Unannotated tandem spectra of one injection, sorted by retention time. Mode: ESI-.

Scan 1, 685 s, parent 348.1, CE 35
- 186.8[1]
- 207.0[100]
- 208.0[5]
- 279.0[3]
- 290.9[22]
- 301.0[5]
- 302.2[2]
- 303.2[4]
- 304.1[95]
- 305.2[4]
- 314.0[1]

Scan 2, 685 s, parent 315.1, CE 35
- 109.0[4]
- 136.1[1]
- 152.9[100]
- 153.9[6]
- 218.8[6]
- 246.0[1]
- 270.2[1]
- 270.8[3]
- 279.0[1]

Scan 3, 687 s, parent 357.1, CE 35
- 194.9[3]
- 208.8[27]
- 209.9[2]
- 261.8[1]
- 267.2[1]
- 280.1[34]
- 281.1[3]
- 287.5[3]
- 288.8[15]
- 297.5[4]
- 311.9[3]
- 312.9[3]
- 323.2[6]
- 339.0[100]
- 339.9[11]

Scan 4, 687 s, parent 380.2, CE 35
- 146.0[69]
- 147.1[5]
- 247.9[39]
- 249.0[7]
- 262.9[4]
- 265.1[5]
- 290.1[15]
- 302.1[12]
- 308.1[77]
- 309.2[8]
- 319.0[9]
- 320.9[4]
- 332.9[4]
- 334.3[5]
- 335.0[4]
- 361.1[4]
- 362.1[100]
- 363.1[22]

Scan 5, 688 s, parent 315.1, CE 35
- 109.0[5]
- 152.9[100]
- 154.1[7]
- 218.9[5]
- 246.1[1]
- 270.1[1]
- 270.7[3]
- 279.1[1]

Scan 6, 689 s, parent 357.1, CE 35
- 202.9[1]
- 208.1[3]
- 209.0[31]
- 219.1[2]
- 226.0[2]
- 262.9[3]
- 272.9[2]
- 280.2[34]
- 281.1[3]
- 288.8[29]
- 298.0[2]
- 310.9[5]
- 311.7[3]
- 312.9[6]
- 314.1[2]
- 323.1[8]
- 339.1[100]
- 340.1[9]

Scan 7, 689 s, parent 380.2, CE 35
- 146.0[64]
- 147.0[7]
- 218.2[8]
- 248.0[59]
- 249.0[9]
- 265.0[8]
- 290.1[13]
- 302.2[23]
- 308.0[68]
- 309.0[9]
- 319.0[21]
- 321.0[6]
- 333.0[6]
- 334.9[12]
- 337.0[6]
- 360.9[8]
- 362.0[100]
- 363.1[23]

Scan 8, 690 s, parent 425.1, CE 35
- 340.9[1]
- 357.1[1]
- 369.1[2]
- 377.7[2]
- 379.0[100]
- 380.0[5]
- 405.2[1]
- 406.1[1]

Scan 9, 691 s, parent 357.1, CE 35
- 180.9[4]
- 209.0[28]
- 210.3[5]
- 226.1[2]
- 271.8[4]
- 280.0[52]
- 281.0[3]
- 288.0[7]
- 288.8[22]
- 290.1[3]
- 298.8[6]
- 310.1[4]
- 311.9[8]
- 313.0[2]
- 322.9[3]
- 339.0[100]
- 340.0[13]
- 355.1[2]

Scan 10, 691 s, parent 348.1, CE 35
- 207.0[91]
- 208.0[4]
- 218.8[1]
- 279.0[4]
- 280.9[1]
- 290.9[18]
- 301.1[6]
- 302.2[2]
- 303.0[2]
- 304.1[100]
- 305.2[5]
- 314.0[1]

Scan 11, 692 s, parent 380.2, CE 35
- 146.0[54]
- 219.0[12]
- 248.0[71]
- 265.0[9]
- 290.2[10]
- 301.0[9]
- 302.0[37]
- 302.9[7]
- 308.2[59]
- 319.1[25]
- 321.1[9]
- 323.0[8]
- 332.8[10]
- 334.9[24]
- 337.0[12]
- 361.1[15]
- 362.1[100]
- 363.2[37]

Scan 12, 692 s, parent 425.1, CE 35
- 288.9[2]
- 306.1[2]
- 328.1[2]
- 340.8[1]
- 357.0[1]
- 369.2[4]
- 378.0[3]
- 379.0[100]
- 380.0[5]
- 380.6[1]
- 405.2[2]
- 406.0[4]
- 407.0[1]
- 408.1[1]

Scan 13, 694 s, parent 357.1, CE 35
- 208.9[17]
- 226.1[4]
- 238.9[4]
- 246.2[2]
- 280.0[35]
- 280.9[4]
- 288.3[14]
- 289.0[18]
- 290.1[5]
- 296.9[3]
- 298.8[4]
- 310.2[2]
- 311.0[7]
- 312.3[7]
- 313.1[7]
- 322.7[2]
- 339.1[100]
- 340.2[11]

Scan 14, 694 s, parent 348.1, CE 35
- 207.0[96]
- 208.1[4]
- 218.9[1]
- 279.0[3]
- 290.9[19]
- 301.1[4]
- 302.2[1]
- 303.1[2]
- 304.1[100]
- 305.1[6]

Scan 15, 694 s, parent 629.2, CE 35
- 304.9[3]
- 333.2[4]
- 393.1[10]
- 465.1[5]
- 466.0[3]
- 467.0[4]
- 495.0[6]
- 508.9[3]
- 509.8[12]
- 510.8[9]
- 513.2[49]
- 514.1[100]
- 515.1[13]
- 553.2[3]
- 581.8[3]
- 582.7[8]
- 584.0[3]
- 611.1[19]

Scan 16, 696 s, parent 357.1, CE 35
- 195.0[6]
- 208.9[26]
- 218.9[5]
- 239.1[9]
- 267.9[5]
- 280.0[57]
- 281.0[9]
- 288.2[6]
- 289.0[70]
- 289.9[8]
- 298.7[11]
- 310.6[9]
- 312.2[27]
- 313.1[13]
- 323.0[6]
- 324.9[10]
- 339.0[100]
- 340.0[26]

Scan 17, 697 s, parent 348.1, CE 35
- 207.0[100]
- 208.1[2]
- 229.1[1]
- 278.9[3]
- 280.9[1]
- 290.9[15]
- 301.0[3]
- 302.8[2]
- 304.0[95]
- 305.1[6]

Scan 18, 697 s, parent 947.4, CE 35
- 507.1[7]
- 524.9[13]
- 615.3[2]
- 625.6[5]
- 668.1[46]
- 669.2[3]
- 709.5[12]
- 710.1[90]
- 711.1[8]
- 727.8[100]
- 738.0[2]
- 793.6[2]
- 811.0[3]
- 827.4[4]
- 828.2[2]
- 828.8[22]
- 869.0[2]
- 900.6[2]

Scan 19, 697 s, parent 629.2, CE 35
- 287.1[3]
- 333.1[4]
- 393.1[7]
- 465.1[8]
- 467.1[6]
- 470.2[5]
- 509.1[9]
- 509.8[16]
- 510.8[9]
- 511.9[4]
- 513.1[46]
- 514.1[100]
- 515.1[18]
- 552.7[3]
- 581.8[3]
- 583.8[6]
- 611.0[15]
- 612.0[5]

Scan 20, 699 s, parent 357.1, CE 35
- 195.1[14]
- 209.0[28]
- 238.9[11]
- 239.8[12]
- 260.9[10]
- 279.9[37]
- 288.0[19]
- 288.8[100]
- 290.0[16]
- 299.0[24]
- 310.0[25]
- 310.8[17]
- 311.8[24]
- 312.7[57]
- 314.1[7]
- 324.9[11]
- 339.1[97]
- 340.0[7]

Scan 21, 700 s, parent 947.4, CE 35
- 422.7[1]
- 506.9[4]
- 524.9[8]
- 607.7[2]
- 625.8[9]
- 668.1[48]
- 710.0[100]
- 711.0[3]
- 727.1[4]
- 727.9[83]
- 728.7[3]
- 737.6[3]
- 782.8[2]
- 826.9[2]
- 828.0[6]
- 828.9[19]
- 899.3[2]
- 901.8[1]

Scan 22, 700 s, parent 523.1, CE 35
- 220.9[16]
- 222.0[7]
- 222.8[18]
- 359.0[10]
- 404.0[9]
- 404.8[30]
- 433.0[12]
- 434.1[6]
- 455.8[7]
- 464.8[27]
- 466.2[10]
- 466.9[20]
- 476.2[10]
- 477.1[13]
- 478.3[25]
- 478.9[100]
- 479.9[6]
- 505.0[9]

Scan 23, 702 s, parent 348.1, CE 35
- 207.0[100]
- 208.0[4]
- 228.9[2]
- 279.0[2]
- 291.0[15]
- 301.0[6]
- 302.8[1]
- 304.0[98]
- 305.1[5]

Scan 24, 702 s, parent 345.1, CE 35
- 226.9[1]
- 299.0[100]
- 300.0[5]

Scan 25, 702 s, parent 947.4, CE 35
- 465.2[2]
- 506.9[5]
- 524.9[12]
- 625.9[11]
- 659.5[2]
- 668.2[51]
- 669.2[5]
- 709.9[100]
- 710.8[3]
- 727.3[14]
- 728.0[85]
- 728.9[5]
- 738.0[2]
- 827.5[6]
- 828.6[28]
- 899.4[2]
- 900.3[2]
- 929.7[2]

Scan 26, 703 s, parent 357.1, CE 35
- 137.0[27]
- 194.9[46]
- 209.0[8]
- 262.7[7]
- 267.8[6]
- 279.9[7]
- 288.0[18]
- 288.9[100]
- 289.8[13]
- 297.8[6]
- 299.1[22]
- 309.7[13]
- 310.9[22]
- 312.2[33]
- 313.0[28]
- 338.3[7]
- 339.1[40]
- 340.3[6]

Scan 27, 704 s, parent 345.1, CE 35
- 137.0[1]
- 299.0[100]
- 300.1[5]

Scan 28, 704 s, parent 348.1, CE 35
- 207.0[100]
- 208.1[4]
- 229.0[1]
- 278.9[2]
- 290.9[14]
- 299.0[2]
- 300.9[12]
- 302.0[3]
- 302.9[2]
- 304.0[97]
- 304.9[8]

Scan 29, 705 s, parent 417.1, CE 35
- 137.0[31]
- 207.1[54]
- 208.0[6]
- 209.0[4]
- 275.0[6]
- 298.8[100]
- 304.0[47]
- 305.2[7]
- 306.0[2]
- 347.7[34]
- 348.8[18]
- 349.9[3]
- 358.8[2]
- 370.0[3]
- 370.9[4]
- 372.9[4]
- 380.1[2]
- 381.1[2]

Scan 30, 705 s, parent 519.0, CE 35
- 160.9[21]
- 218.9[100]
- 219.9[5]
- 367.0[2]
- 399.8[2]
- 401.0[3]
- 434.9[2]
- 460.9[1]
- 471.3[4]
- 472.1[3]
- 472.9[4]
- 473.8[2]
- 474.5[3]
- 499.9[2]
- 502.0[1]

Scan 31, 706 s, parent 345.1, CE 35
- 137.0[1]
- 298.9[100]
- 300.0[3]

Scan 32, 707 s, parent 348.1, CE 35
- 207.0[89]
- 208.1[4]
- 229.0[1]
- 278.9[2]
- 280.9[1]
- 290.9[15]
- 299.1[4]
- 300.1[1]
- 301.1[21]
- 302.1[3]
- 303.0[3]
- 304.0[100]
- 305.1[5]
- 313.1[1]
- 328.9[1]

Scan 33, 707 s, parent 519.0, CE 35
- 160.9[21]
- 218.9[100]
- 220.0[4]
- 353.9[1]
- 366.9[1]
- 400.6[3]
- 433.0[2]
- 435.0[3]
- 450.8[1]
- 470.9[1]
- 471.8[2]
- 472.9[5]
- 473.8[2]
- 474.7[1]
- 500.1[1]

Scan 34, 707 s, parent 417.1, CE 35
- 136.9[37]
- 207.1[47]
- 208.1[7]
- 255.0[3]
- 275.0[8]
- 298.8[100]
- 304.0[49]
- 304.9[10]
- 306.0[5]
- 332.8[2]
- 347.8[33]
- 348.8[16]
- 349.9[2]
- 371.0[3]
- 372.2[5]
- 372.9[3]
- 373.9[2]
- 380.0[5]

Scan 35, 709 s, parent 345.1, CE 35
- 136.9[1]
- 299.0[100]
- 300.0[3]

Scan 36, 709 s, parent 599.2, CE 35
- 299.0[100]
- 300.1[8]
- 379.1[3]
- 434.1[2]
- 435.0[2]
- 436.8[3]
- 480.2[3]
- 499.5[2]
- 507.1[2]
- 508.0[2]
- 532.1[3]
- 550.7[2]
- 552.1[4]
- 552.9[5]
- 553.8[6]
- 554.6[2]
- 582.0[2]
- 599.4[8]

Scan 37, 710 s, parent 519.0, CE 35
- 161.0[21]
- 218.9[100]
- 219.9[2]
- 399.7[1]
- 435.0[3]
- 451.0[1]
- 452.0[1]
- 472.0[2]
- 473.0[5]
- 474.0[3]
- 499.8[2]

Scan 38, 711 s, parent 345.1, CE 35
- 136.9[1]
- 299.0[100]
- 300.0[5]

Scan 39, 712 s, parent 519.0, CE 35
- 161.0[25]
- 218.9[100]
- 219.9[4]
- 306.0[2]
- 366.7[2]
- 400.9[2]
- 433.7[2]
- 435.0[3]
- 449.1[1]
- 452.0[1]
- 461.1[2]
- 470.9[1]
- 471.7[2]
- 472.9[4]
- 474.0[4]
- 475.1[2]
- 485.9[1]
- 500.9[2]

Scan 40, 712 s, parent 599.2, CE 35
- 298.9[100]
- 299.9[10]
- 410.1[5]
- 411.0[5]
- 413.1[5]
- 431.9[11]
- 436.4[5]
- 480.9[5]
- 507.3[5]
- 509.1[5]
- 532.0[16]
- 539.1[5]
- 539.8[5]
- 550.9[16]
- 551.9[10]
- 552.8[15]
- 553.8[15]
- 599.3[15]

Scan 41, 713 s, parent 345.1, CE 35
- 298.9[100]
- 299.9[6]

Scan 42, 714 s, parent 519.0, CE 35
- 160.9[19]
- 218.8[100]
- 219.8[4]
- 276.2[2]
- 277.0[2]
- 299.2[1]
- 306.1[1]
- 331.0[3]
- 367.0[2]
- 434.8[3]
- 436.0[2]
- 449.7[2]
- 460.2[2]
- 461.9[2]
- 470.9[2]
- 472.0[7]
- 472.8[4]
- 473.7[6]

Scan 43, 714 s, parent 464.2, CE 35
- 137.0[18]
- 164.0[20]
- 219.0[3]
- 221.0[4]
- 276.8[4]
- 299.0[100]
- 300.0[9]
- 302.9[3]
- 306.0[6]
- 392.1[2]
- 397.1[4]
- 404.8[46]
- 405.9[10]
- 406.9[26]
- 416.7[4]
- 417.5[4]
- 419.1[5]
- 430.8[2]

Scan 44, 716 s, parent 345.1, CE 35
- 179.1[2]
- 257.1[2]
- 276.8[1]
- 299.0[100]
- 300.1[7]

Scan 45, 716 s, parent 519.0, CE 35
- 161.0[29]
- 218.8[100]
- 220.0[4]
- 276.8[3]
- 306.1[9]
- 319.3[4]
- 330.9[4]
- 355.0[3]
- 434.7[4]
- 451.0[4]
- 452.1[3]
- 461.0[5]
- 471.0[8]
- 472.0[10]
- 473.0[15]
- 473.9[3]
- 500.0[4]
- 502.0[4]

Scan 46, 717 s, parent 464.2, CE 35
- 136.9[13]
- 164.0[17]
- 218.8[8]
- 221.0[6]
- 277.1[9]
- 299.0[81]
- 300.0[7]
- 306.1[13]
- 379.0[6]
- 394.8[4]
- 397.1[12]
- 404.8[100]
- 406.0[24]
- 406.9[43]
- 416.8[12]
- 418.2[11]
- 418.9[9]
- 420.0[5]

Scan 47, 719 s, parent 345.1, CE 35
- 164.1[1]
- 178.9[2]
- 257.2[2]
- 275.9[1]
- 276.8[4]
- 278.0[2]
- 299.0[100]
- 300.0[7]
- 316.9[1]

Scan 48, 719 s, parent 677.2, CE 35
- 335.1[6]
- 341.0[27]
- 342.0[4]
- 353.0[2]
- 406.0[1]
- 455.8[1]
- 485.1[4]
- 496.9[9]
- 503.2[6]
- 504.2[2]
- 515.0[100]
- 516.1[25]
- 592.0[1]
- 608.1[1]
- 615.3[2]
- 629.9[3]
- 630.9[4]
- 631.9[2]

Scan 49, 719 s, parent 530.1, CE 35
- 254.0[8]
- 257.0[4]
- 272.0[8]
- 306.0[92]
- 307.1[15]
- 347.7[5]
- 460.8[14]
- 461.9[5]
- 462.8[12]
- 468.0[24]
- 469.0[4]
- 470.7[6]
- 482.9[20]
- 483.9[8]
- 484.8[6]
- 502.1[5]
- 512.0[100]
- 513.1[12]

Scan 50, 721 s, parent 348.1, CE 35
- 187.0[1]
- 207.1[91]
- 208.2[5]
- 278.9[3]
- 280.9[1]
- 290.9[17]
- 301.1[3]
- 303.1[9]
- 304.0[100]
- 305.0[9]

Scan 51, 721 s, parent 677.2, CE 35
- 335.1[7]
- 341.0[31]
- 342.0[2]
- 352.9[4]
- 485.1[3]
- 486.2[1]
- 497.1[6]
- 503.0[8]
- 515.0[100]
- 516.1[21]
- 557.0[2]
- 592.0[3]
- 592.9[1]
- 608.0[1]
- 629.9[3]
- 630.8[4]
- 632.3[1]
- 633.1[1]

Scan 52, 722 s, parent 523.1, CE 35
- 164.9[3]
- 220.9[5]
- 279.4[4]
- 328.1[4]
- 359.1[10]
- 439.0[4]
- 453.8[7]
- 455.8[4]
- 464.8[47]
- 466.8[28]
- 475.7[7]
- 477.0[20]
- 477.8[13]
- 478.9[100]
- 480.0[4]
- 485.5[5]
- 488.3[3]
- 504.7[3]

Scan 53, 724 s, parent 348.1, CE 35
- 187.0[2]
- 207.0[94]
- 208.1[4]
- 219.1[1]
- 278.9[2]
- 280.9[1]
- 290.9[20]
- 303.0[11]
- 304.0[100]
- 305.1[7]
- 328.9[1]

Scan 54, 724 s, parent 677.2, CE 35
- 335.1[8]
- 335.9[3]
- 341.1[20]
- 342.2[2]
- 353.1[3]
- 485.1[8]
- 497.2[2]
- 503.1[8]
- 504.1[2]
- 515.0[100]
- 516.1[18]
- 590.8[2]
- 591.9[4]
- 592.8[2]
- 599.5[2]
- 629.7[7]
- 630.9[9]
- 657.6[3]

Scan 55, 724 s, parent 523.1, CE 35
- 221.0[6]
- 223.1[3]
- 303.0[3]
- 344.1[3]
- 359.2[6]
- 432.0[4]
- 439.0[5]
- 464.3[5]
- 464.9[20]
- 465.7[7]
- 466.7[35]
- 475.8[13]
- 476.9[27]
- 477.9[9]
- 478.9[100]
- 479.9[5]
- 505.1[4]
- 514.6[4]

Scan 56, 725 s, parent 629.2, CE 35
- 231.1[4]
- 377.0[4]
- 393.1[8]
- 465.0[10]
- 466.4[6]
- 470.1[3]
- 495.2[3]
- 509.1[5]
- 513.1[57]
- 514.1[100]
- 515.2[21]
- 581.7[5]
- 582.8[12]
- 583.7[5]
- 584.8[3]
- 585.5[3]
- 611.1[20]
- 612.0[6]

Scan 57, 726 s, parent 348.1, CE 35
- 187.0[2]
- 207.0[100]
- 208.1[3]
- 279.0[3]
- 281.0[2]
- 291.0[20]
- 303.1[10]
- 304.0[100]
- 305.1[6]
- 321.0[1]

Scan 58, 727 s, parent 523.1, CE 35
- 222.0[5]
- 222.9[5]
- 344.0[7]
- 359.1[10]
- 431.9[5]
- 433.1[6]
- 438.5[11]
- 455.9[6]
- 464.8[30]
- 465.8[6]
- 466.8[29]
- 476.1[12]
- 476.8[26]
- 478.0[17]
- 479.0[100]
- 479.8[6]
- 503.2[6]
- 505.8[5]

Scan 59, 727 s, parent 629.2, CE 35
- 286.9[5]
- 393.1[10]
- 407.1[3]
- 464.9[3]
- 467.0[3]
- 488.9[3]
- 494.8[4]
- 496.0[4]
- 509.1[3]
- 510.2[3]
- 513.1[39]
- 514.0[100]
- 515.1[26]
- 582.0[6]
- 582.9[12]
- 583.9[8]
- 611.2[18]
- 612.1[5]

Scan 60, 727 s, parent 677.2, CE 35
- 341.1[28]
- 465.9[6]
- 468.9[4]
- 485.0[24]
- 497.0[8]
- 503.2[15]
- 515.1[100]
- 516.2[19]
- 591.9[9]
- 592.9[10]
- 593.7[6]
- 608.9[6]
- 615.0[4]
- 629.7[17]
- 630.6[24]
- 631.8[9]
- 656.2[4]
- 658.7[4]

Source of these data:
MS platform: Thermo Scientific LTQ FT
Repository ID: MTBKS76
